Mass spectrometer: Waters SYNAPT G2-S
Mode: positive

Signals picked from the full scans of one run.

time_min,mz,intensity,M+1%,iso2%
12.90,804.655,4.5e2,-,-
12.90,858.720,4.2e2,-,-
12.90,689.494,4.2e2,-,-
12.90,795.728,3.2e2,-,-
12.93,996.752,1.5e3,53,18
12.93,441.296,1.0e3,-,-
12.93,649.479,9.3e2,54,-
12.93,843.683,8.9e2,-,-
12.93,850.784,8.7e2,40,-
12.93,493.351,8.6e2,-,-
12.93,825.771,8.3e2,26,-
12.93,429.239,8.1e2,28,-
12.93,551.503,7.8e2,-,-
12.93,846.701,7.5e2,-,-
12.93,822.755,7.5e2,61,-
12.93,848.768,7.2e2,-,-
12.93,768.704,7.2e2,39,-
12.93,838.791,7.2e2,36,-
12.93,645.460,6.6e2,-,-
12.93,808.738,6.3e2,-,-
12.93,898.778,6.2e2,63,-
12.93,533.310,5.6e2,-,-
12.93,726.537,5.6e2,-,-
12.93,633.508,5.5e2,-,-
12.93,824.777,5.2e2,-,-
12.93,797.747,5.0e2,-,-
12.93,846.751,4.7e2,-,-
12.93,628.548,4.7e2,-,-
12.93,870.707,4.6e2,-,-
12.93,900.795,4.6e2,-,-
12.93,856.678,4.5e2,61,-
12.93,766.691,4.3e2,-,-
12.93,485.304,4.3e2,-,-
12.93,842.671,4.0e2,-,-
12.93,517.428,4.0e2,-,-
12.93,745.596,3.9e2,-,-
12.93,853.722,3.9e2,-,-
12.93,852.795,3.7e2,-,-
12.93,838.767,3.7e2,-,-
12.93,827.644,3.7e2,-,-
